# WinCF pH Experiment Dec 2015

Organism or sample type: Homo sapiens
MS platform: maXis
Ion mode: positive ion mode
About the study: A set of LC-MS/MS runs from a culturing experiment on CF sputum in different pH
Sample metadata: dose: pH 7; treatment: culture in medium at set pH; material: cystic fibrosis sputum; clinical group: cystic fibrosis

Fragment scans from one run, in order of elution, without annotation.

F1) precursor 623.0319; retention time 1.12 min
144.0654 (396) 162.0502 (417)
164.0912 (333) 166.0860 (549)
178.0611 (271) 200.0523 (354)
217.0321 (271) 238.1912 (326)
258.9794 (243) 284.8758 (285)
303.1266 (396) 307.0502 (431)
309.0494 (319) 331.2050 (306)
350.0171 (424) 350.9550 (417)
404.2895 (271) 413.9718 (257)
422.8812 (382) 440.9093 (306)
462.1769 (319) 469.0832 (361)
469.1865 (396) 473.9870 (299)
475.9799 (431) 477.9927 (306)
481.1942 (264) 506.4743 (375)
510.1630 (285) 525.0059 (361)
539.9999 (493) 540.9995 (292)
543.8100 (403) 545.8145 (229)
590.6677 (333) 623.0404 (1000)

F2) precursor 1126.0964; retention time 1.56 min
118.0627 (115) 120.0734 (65)
144.0749 (82) 146.0611 (96)
188.0704 (774) 189.0712 (111)
189.2315 (54) 205.0959 (1000)
206.0955 (132) 206.1945 (50)
313.9860 (125) 338.1328 (115)
345.1693 (86) 652.0093 (94)
768.9818 (98) 795.8772 (69)
859.4147 (98) 922.0015 (50)
923.0350 (90) 1064.2111 (48)

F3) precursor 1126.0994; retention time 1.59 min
118.0670 (112) 145.9686 (100)
146.0620 (229) 177.0466 (100)
188.0695 (585) 189.0730 (158)
205.0629 (118) 205.0957 (1000)
205.1280 (106) 206.0945 (208)
227.0706 (114) 243.0479 (106)
545.5732 (64) 553.4719 (82)
681.8089 (72) 767.9515 (64)
803.1680 (76) 885.2365 (80)
903.8877 (72) 921.5563 (84)
922.0056 (110) 922.9931 (84)
935.7012 (80) 983.4584 (70)
1049.8314 (70) 1070.5697 (58)

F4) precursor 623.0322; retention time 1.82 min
120.0647 (148) 188.0656 (281)
233.0743 (281) 288.9365 (138)
289.9410 (246) 311.9497 (276)
312.1534 (345) 322.8219 (148)
340.2086 (325) 340.9570 (291)
353.8731 (231) 364.2090 (217)
377.3882 (182) 415.9791 (291)
417.1935 (256) 432.8442 (320)
440.7881 (226) 440.9425 (276)
450.8448 (212) 451.9134 (222)
457.9810 (231) 468.0976 (320)
478.0030 (153) 495.0019 (266)
506.1610 (212) 521.2047 (138)
524.1724 (187) 526.9113 (251)
535.1111 (202) 540.0125 (399)
541.0134 (271) 549.0422 (162)
558.0088 (202) 558.0218 (251)
596.4988 (158) 623.0342 (1000)

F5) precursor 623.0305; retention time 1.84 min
229.9193 (371) 259.9112 (448)
270.1863 (526) 290.9371 (345)
291.9383 (629) 303.0020 (241)
314.2045 (336) 318.8483 (336)
331.0640 (474) 341.0269 (259)
354.9324 (431) 373.2675 (440)
375.0209 (397) 377.8867 (379)
386.2564 (379) 393.9638 (328)
412.1982 (509) 413.9638 (466)
441.0930 (690) 462.9508 (560)
472.9878 (336) 475.9993 (500)
477.9881 (509) 501.4271 (448)
506.1523 (250) 508.6779 (552)
508.9559 (388) 511.2518 (336)
540.0058 (707) 544.8536 (241)
558.0035 (414) 580.2015 (276)
593.9431 (388) 598.1558 (276)
607.3066 (241) 623.0324 (1000)

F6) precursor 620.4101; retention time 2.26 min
169.0916 (521) 188.0056 (507)
205.1538 (718) 243.1284 (718)
248.1194 (366) 269.9248 (930)
292.0434 (423) 312.1674 (1000)
321.2059 (732) 353.1555 (831)
376.0762 (479) 413.9757 (465)
433.9781 (423) 451.2374 (437)
455.0926 (620) 455.9836 (451)
457.9724 (535) 464.9845 (507)
466.5504 (944) 477.0733 (620)
477.9855 (620) 478.0507 (972)
478.8378 (394) 502.1705 (563)
502.7899 (634) 506.7828 (352)
506.9395 (507) 536.8967 (676)
540.0170 (578) 571.7377 (718)
575.5991 (380) 584.8022 (747)
587.0639 (451)

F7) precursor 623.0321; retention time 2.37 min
172.0565 (333) 222.9256 (361)
257.1397 (200) 264.0552 (355)
279.0938 (333) 308.9268 (250)
311.1600 (272) 347.1033 (311)
349.9684 (300) 352.9685 (183)
357.1714 (267) 366.8045 (244)
370.1703 (256) 396.1721 (367)
415.9557 (278) 424.8494 (189)
424.9805 (283) 455.9961 (328)
456.9433 (217) 460.9593 (244)
466.8852 (256) 477.9984 (267)
479.0054 (317) 492.7441 (217)
493.2208 (194) 510.2478 (317)
511.2542 (261) 517.9599 (261)
519.3407 (239) 540.0024 (411)
541.0051 (261) 542.9059 (200)
558.0546 (256) 615.3914 (283)
619.9763 (222) 623.0304 (1000)

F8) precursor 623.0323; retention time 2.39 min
115.0389 (286) 129.0461 (252)
142.0847 (167) 204.0931 (350)
257.1908 (188) 268.9165 (201)
288.0653 (222) 322.8718 (231)
329.9579 (184) 339.1716 (150)
352.9425 (227) 393.9990 (162)
395.9666 (231) 404.7450 (231)
413.2519 (231) 427.9816 (197)
458.8747 (227) 472.9529 (325)
476.0013 (171) 477.9976 (620)
478.9856 (299) 479.0334 (218)
491.0292 (158) 503.0573 (154)
504.7396 (248) 506.0178 (162)
510.2390 (192) 516.0616 (218)
527.8379 (180) 539.3407 (197)
539.9987 (1000) 558.0406 (171)
608.3059 (167) 620.0706 (227)
620.3231 (218) 623.0356 (235)

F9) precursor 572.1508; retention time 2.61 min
112.0481 (159) 116.0750 (106)
135.0315 (84) 136.0618 (105)
138.0570 (101) 144.0772 (98)
147.1091 (93) 152.0556 (1000)
153.0577 (120) 154.1670 (93)
168.9805 (98) 187.0718 (91)
190.0911 (98) 216.0892 (152)
225.0854 (93) 229.1541 (91)
230.1096 (115) 242.1127 (112)
243.1345 (88) 288.1159 (84)
315.0717 (101) 315.1529 (106)
317.0615 (84) 322.0793 (103)
325.1008 (88) 342.9935 (86)
343.1666 (125) 375.1708 (157)
389.1684 (118) 404.7210 (98)
409.6671 (115) 426.2151 (86)
440.2247 (95) 467.0443 (105)
488.4468 (98) 535.2995 (91)

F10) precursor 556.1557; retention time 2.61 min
109.0281 (132) 110.0705 (158)
129.1025 (149) 136.0617 (1000)
137.0609 (307) 138.0570 (127)
152.0539 (130) 168.0627 (252)
185.0598 (141) 185.1220 (144)
187.1057 (125) 208.0827 (132)
214.1162 (146) 215.1355 (206)
226.0770 (141) 226.1218 (153)
227.0794 (125) 238.0929 (130)
242.1498 (156) 243.1376 (127)
262.1400 (139) 305.0989 (127)
313.2079 (130) 321.1176 (122)
336.1434 (134) 338.1071 (125)
344.9328 (194) 365.1427 (127)
367.1283 (156) 373.1328 (149)
435.1425 (158) 480.1044 (125)
509.2785 (125) 510.6971 (168)
539.2899 (161) 553.2549 (161)

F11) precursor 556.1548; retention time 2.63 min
112.0502 (89) 126.0558 (131)
128.0949 (68) 135.9027 (56)
136.0618 (1000) 137.0637 (147)
158.0316 (52) 159.0729 (52)
161.0925 (56) 168.0645 (52)
169.0633 (60) 171.0724 (62)
187.1073 (74) 207.0787 (99)
213.1226 (74) 225.0620 (51)
239.1033 (51) 240.1280 (53)
242.1128 (56) 244.1618 (50)
245.0696 (53) 252.9778 (60)
272.0881 (60) 272.1766 (52)
282.1078 (56) 286.1892 (52)
298.0773 (51) 311.1533 (56)
316.1102 (53) 325.1407 (53)
370.1783 (51) 385.1515 (55)
408.6983 (61) 419.1530 (64)
467.2336 (68) 528.2357 (68)

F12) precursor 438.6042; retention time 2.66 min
101.1095 (120) 111.0781 (147)
119.0345 (141) 134.0367 (122)
136.0612 (1000) 148.0501 (186)
152.0568 (152) 155.0990 (150)
159.9868 (154) 161.0774 (120)
161.1354 (127) 165.1343 (161)
168.9418 (170) 169.0943 (166)
193.0932 (145) 216.0858 (234)
221.0008 (150) 227.1618 (143)
231.0993 (145) 236.0973 (143)
255.1324 (122) 280.1774 (127)
290.0528 (145) 295.1774 (129)
319.1714 (131) 322.6506 (163)
323.2203 (170) 326.1918 (129)
335.1675 (127) 339.2890 (127)
344.2171 (143) 349.1882 (129)
369.2265 (129) 381.7143 (141)
394.2443 (161) 415.2023 (134)

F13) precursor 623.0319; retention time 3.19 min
168.0643 (290) 170.0545 (243)
173.0932 (355) 185.0867 (272)
191.0322 (237) 237.1275 (237)
256.1333 (248) 256.8974 (308)
274.8886 (266) 286.1249 (331)
318.8549 (373) 345.0802 (272)
354.9581 (254) 364.9792 (201)
388.8701 (314) 391.8905 (195)
394.8634 (201) 395.9702 (219)
399.0975 (444) 405.0087 (189)
413.9753 (207) 415.9737 (243)
416.9494 (331) 456.2082 (219)
466.9151 (272) 474.1768 (391)
500.0652 (189) 504.1365 (201)
524.8730 (148) 540.0066 (905)
557.1766 (254) 582.5685 (178)
590.9568 (337) 623.0231 (1000)

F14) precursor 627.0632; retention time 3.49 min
112.0480 (117) 126.0548 (135)
127.0856 (435) 136.0602 (181)
152.0614 (140) 155.0793 (1000)
166.0858 (121) 169.1316 (119)
183.1420 (131) 186.0730 (302)
189.0851 (219) 204.0911 (125)
211.2518 (140) 215.1500 (129)
226.1528 (298) 254.1479 (500)
283.1726 (258) 288.1395 (129)
300.1571 (138) 302.1338 (119)
311.1704 (214) 320.9991 (131)
371.9931 (138) 416.1900 (156)
421.1901 (123) 442.2289 (169)
496.2630 (121) 515.2426 (148)
517.2808 (127) 538.2701 (133)
540.2274 (123) 573.2500 (135)
596.3131 (181) 608.7864 (123)
609.8218 (137) 624.3389 (123)

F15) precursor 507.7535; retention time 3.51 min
112.0527 (192) 116.0713 (512)
129.1062 (296) 136.0741 (299)
143.0900 (183) 152.0543 (280)
155.0800 (255) 156.0908 (211)
162.0501 (197) 171.0746 (266)
173.1054 (176) 187.1017 (206)
195.0869 (692) 197.1220 (213)
215.1366 (162) 234.1159 (164)
260.1246 (169) 263.1741 (188)
286.1382 (1000) 340.1608 (176)
351.1931 (164) 353.2309 (201)
365.1861 (162) 381.2111 (185)
383.1882 (391) 384.1969 (204)
391.1919 (185) 436.2251 (162)
438.2377 (234) 438.8743 (174)
440.2130 (481) 450.7180 (174)
468.7083 (164) 473.2642 (211)
477.1861 (197) 477.2469 (162)

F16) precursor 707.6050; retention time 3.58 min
116.0718 (380) 126.0587 (166)
138.0546 (142) 152.0574 (187)
163.0639 (142) 169.0916 (166)
173.0906 (160) 187.0718 (198)
187.1126 (163) 204.0836 (714)
205.0981 (227) 245.1472 (214)
255.1481 (142) 273.1217 (155)
282.1810 (152) 284.1814 (171)
286.1387 (1000) 287.1415 (155)
328.1115 (166) 355.1568 (158)
366.1403 (160) 383.1251 (184)
383.1961 (214) 384.1978 (158)
395.2310 (238) 427.2169 (168)
440.2099 (219) 441.2137 (203)
457.2074 (142) 471.7560 (147)
480.2654 (177) 538.0764 (160)
546.2878 (158) 622.0198 (155)
704.2318 (147) 704.4006 (144)

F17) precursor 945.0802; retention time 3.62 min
116.0666 (117) 126.0531 (105)
138.0534 (81) 168.0608 (95)
186.0824 (156) 187.0799 (87)
204.0839 (1000) 205.0911 (223)
206.0899 (109) 212.8323 (73)
214.0695 (126) 215.1357 (109)
226.0739 (77) 229.1059 (95)
366.1391 (344) 375.2553 (113)
378.7988 (107) 387.0690 (69)
407.1841 (87) 410.1821 (91)
505.3157 (79) 544.2545 (162)
569.0928 (71) 569.2133 (83)
569.2587 (125) 571.2193 (73)
608.1292 (75) 608.1782 (75)
665.4116 (77) 727.2862 (73)
850.1787 (148) 869.7307 (97)
934.7455 (119) 940.4551 (79)
941.1258 (75) 943.3897 (73)

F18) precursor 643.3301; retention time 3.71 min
143.1172 (125) 144.0724 (101)
185.1274 (110) 192.0309 (104)
204.0846 (121) 209.0961 (101)
227.1042 (130) 228.1260 (106)
229.1526 (1000) 230.1538 (150)
231.1475 (123) 239.1092 (104)
286.1380 (165) 296.1136 (110)
298.1800 (103) 314.2007 (99)
340.2047 (128) 342.1325 (104)
368.1955 (99) 387.1473 (139)
387.2451 (101) 404.1852 (110)
412.2462 (104) 415.1806 (441)
420.4601 (99) 423.1343 (106)
441.9322 (103) 453.2453 (103)
458.2148 (108) 513.2294 (101)
522.6940 (101) 542.3125 (114)
560.7958 (101) 590.1407 (121)
598.1357 (106) 611.2855 (104)

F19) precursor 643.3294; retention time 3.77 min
120.0820 (49) 132.1000 (83)
143.1196 (60) 144.0605 (54)
167.8144 (65) 173.0614 (59)
180.0986 (51) 185.0543 (55)
187.1071 (53) 213.0904 (52)
226.1337 (50) 227.0976 (63)
228.0839 (52) 229.1530 (1000)
230.1563 (187) 235.0200 (54)
245.0762 (60) 245.1004 (51)
280.1608 (59) 285.1070 (54)
286.1386 (324) 288.1123 (53)
302.0993 (61) 311.1880 (50)
329.1241 (49) 340.1897 (53)
341.2651 (57) 342.1274 (68)
358.1971 (52) 387.1854 (128)
397.1743 (54) 399.3557 (56)
415.1815 (245) 416.1873 (127)
512.2360 (104) 643.3257 (65)

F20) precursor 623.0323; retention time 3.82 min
117.0625 (285) 131.0841 (326)
154.0609 (354) 169.1459 (375)
172.0487 (389) 183.1098 (306)
187.0691 (319) 198.1308 (319)
205.0940 (444) 211.1305 (313)
223.1097 (465) 243.1376 (375)
244.0901 (306) 247.0652 (271)
256.9549 (882) 262.0981 (278)
263.0967 (326) 263.1290 (306)
264.1393 (299) 290.1711 (340)
334.9162 (299) 373.1827 (403)
394.9545 (347) 416.1180 (354)
432.2445 (306) 457.9893 (368)
467.0356 (438) 477.9690 (368)
481.4163 (396) 532.9150 (368)
540.0004 (702) 541.8042 (285)
562.7890 (361) 585.2397 (278)
619.6795 (389) 623.0349 (1000)

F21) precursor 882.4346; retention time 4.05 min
112.0516 (161) 138.0526 (107)
143.1148 (111) 186.0737 (129)
203.1002 (125) 204.0860 (1000)
205.0910 (113) 206.0886 (179)
215.1295 (113) 217.1841 (86)
226.9505 (86) 227.1691 (98)
234.1492 (95) 260.1609 (98)
263.1159 (136) 284.1310 (125)
325.2764 (107) 366.1427 (181)
367.1357 (125) 398.2798 (98)
404.2210 (125) 405.0688 (70)
470.2156 (79) 529.3000 (138)
559.2055 (82) 569.2086 (136)
570.2219 (259) 609.8165 (104)
669.3658 (86) 755.3650 (102)
784.3766 (79) 792.1065 (75)
868.3826 (100) 879.2832 (84)
879.3245 (138) 880.4607 (88)

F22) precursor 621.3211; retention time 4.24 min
103.0535 (364) 121.0852 (424)
129.0980 (384) 163.0690 (464)
169.1019 (391) 171.0593 (358)
173.0854 (444) 182.0783 (371)
186.1295 (411) 187.1071 (377)
191.1202 (391) 202.1110 (530)
215.1471 (377) 219.0900 (391)
229.1137 (424) 240.1432 (483)
274.1115 (464) 286.1823 (556)
305.1371 (364) 318.1455 (384)
320.1230 (377) 329.1826 (404)
340.1205 (358) 352.1922 (417)
355.0707 (384) 388.1885 (371)
399.2288 (450) 405.2098 (1000)
406.2141 (517) 470.2503 (371)
483.2150 (391) 498.2800 (371)
504.1725 (364) 519.3091 (450)
531.1038 (404) 557.7401 (404)

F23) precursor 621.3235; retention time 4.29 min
102.0551 (689) 110.0747 (667)
120.0808 (811) 129.1025 (800)
133.0580 (700) 157.0833 (611)
181.0631 (633) 197.0969 (745)
202.0761 (633) 224.0639 (622)
230.1181 (745) 240.1371 (867)
242.2086 (656) 261.0243 (667)
263.1044 (689) 264.1038 (611)
265.1192 (767) 285.0132 (600)
286.1313 (767) 289.1156 (689)
302.1546 (822) 316.1383 (678)
320.1239 (1000) 360.1749 (611)
370.7137 (711) 399.2326 (633)
431.0263 (645) 433.2224 (789)
434.2165 (622) 443.6725 (678)
463.4725 (600) 478.0029 (622)
521.1864 (633) 528.2308 (622)
540.0094 (667) 542.8876 (645)

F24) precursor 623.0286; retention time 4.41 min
130.8885 (561) 158.9675 (1000)
160.9588 (606) 176.0586 (803)
186.0916 (758) 208.1401 (833)
219.1192 (833) 226.1229 (985)
230.1151 (803) 231.1687 (652)
254.1521 (606) 261.1014 (894)
265.2130 (970) 285.1441 (940)
288.1497 (818) 318.8409 (773)
320.1272 (1000) 340.0839 (758)
340.2122 (667) 364.1520 (697)
377.1680 (727) 383.2225 (712)
396.9482 (667) 417.1284 (818)
428.0927 (879) 437.2018 (652)
438.1001 (727) 455.2368 (940)
461.3266 (636) 468.9322 (591)
471.1130 (621) 526.8154 (712)
539.3593 (909) 539.9977 (621)
555.7654 (818) 567.7139 (940)

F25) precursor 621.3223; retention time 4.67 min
118.0867 (726) 147.0705 (786)
185.1356 (690) 185.1626 (667)
188.0671 (702) 199.1759 (631)
201.1181 (643) 203.1202 (714)
213.1544 (786) 215.1365 (833)
217.1199 (952) 228.1351 (595)
234.1402 (643) 237.1399 (595)
247.1559 (595) 252.1437 (583)
262.1207 (702) 263.1451 (655)
274.1445 (667) 284.1614 (762)
298.1835 (607) 304.1136 (631)
313.1200 (679) 371.1891 (726)
394.0464 (607) 397.1344 (667)
418.2619 (595) 420.2035 (679)
432.2157 (690) 443.2455 (667)
468.6826 (679) 526.9249 (619)
537.6340 (917) 544.7883 (1000)
558.1253 (607) 612.8104 (702)

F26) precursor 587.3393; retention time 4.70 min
110.0726 (150) 120.0808 (141)
136.0788 (143) 160.0899 (139)
171.1126 (506) 199.1030 (143)
201.1221 (164) 203.0993 (229)
227.0615 (146) 233.1655 (413)
240.1341 (162) 249.1225 (176)
252.1658 (159) 258.1464 (330)
266.1171 (155) 270.1437 (146)
274.1149 (148) 286.1382 (1000)
288.1497 (176) 292.6825 (159)
300.1518 (538) 301.1430 (152)
302.2037 (346) 308.1379 (141)
315.1212 (146) 335.9357 (159)
343.1602 (302) 355.1120 (150)
371.1771 (150) 371.2355 (305)
381.2055 (150) 390.1573 (199)
399.2106 (238) 428.2450 (152)
499.3191 (148) 501.2934 (203)

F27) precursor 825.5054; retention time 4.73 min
162.0501 (102) 203.1003 (94)
204.0846 (96) 206.9887 (98)
213.1254 (128) 227.1689 (198)
259.1520 (86) 284.1189 (104)
290.0458 (96) 304.1343 (94)
325.1798 (110) 338.2825 (112)
339.6880 (108) 379.1898 (102)
397.2136 (198) 416.8401 (82)
437.3181 (88) 482.9354 (84)
485.1660 (106) 486.2043 (86)
486.2560 (1000) 487.2563 (271)
490.3114 (102) 510.3018 (98)
519.9481 (102) 525.9624 (82)
597.0522 (98) 599.3431 (140)
600.3569 (90) 609.0219 (106)
623.3719 (90) 624.3499 (92)
690.2850 (118) 712.0134 (90)
811.0115 (108) 825.5143 (134)

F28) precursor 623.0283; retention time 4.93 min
103.0575 (287) 127.0440 (335)
129.1038 (569) 136.0763 (314)
143.1172 (303) 168.0591 (309)
183.1527 (340) 184.0713 (340)
187.1044 (287) 201.0909 (298)
215.1308 (335) 217.0728 (420)
227.1062 (314) 228.9133 (282)
229.0757 (452) 243.1281 (298)
256.1619 (314) 261.1590 (282)
283.1835 (282) 284.1377 (277)
302.1534 (277) 353.1851 (277)
381.0034 (441) 391.7371 (378)
397.7048 (357) 417.2133 (282)
436.2958 (293) 457.1046 (335)
459.9609 (282) 477.9917 (367)
540.0080 (1000) 558.0215 (474)
567.2115 (298) 597.9653 (335)
607.9579 (293) 623.0363 (420)

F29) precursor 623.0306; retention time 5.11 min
116.0710 (421) 183.1018 (324)
230.0729 (331) 242.1467 (352)
245.0975 (359) 256.0826 (338)
262.8872 (276) 263.1097 (359)
268.1249 (441) 293.2030 (310)
300.1227 (386) 300.1606 (304)
310.1931 (310) 325.1871 (352)
330.0302 (448) 349.9686 (331)
350.2364 (290) 365.9866 (379)
376.9982 (304) 399.2549 (524)
403.0033 (331) 421.0067 (304)
450.4650 (435) 463.2800 (386)
467.9298 (338) 492.2149 (414)
517.1823 (310) 542.9293 (283)
544.9415 (359) 549.9742 (366)
559.2531 (379) 562.1998 (379)
563.1429 (283) 573.2311 (441)
590.9186 (304) 623.0281 (1000)

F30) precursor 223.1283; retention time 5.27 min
55.0554 (34) 116.9250 (63)
118.9239 (77) 120.0451 (91)
136.9289 (54) 143.0460 (77)
146.0550 (49) 149.0613 (64)
152.0499 (45) 152.1449 (48)
153.0953 (58) 163.1173 (96)
170.0625 (44) 171.0551 (119)
178.9296 (33) 179.0603 (1000)
180.0630 (95) 181.0766 (55)
191.0049 (43) 194.1886 (32)
197.0679 (85) 197.8932 (117)
207.0533 (220) 221.1071 (49)
221.2047 (53)
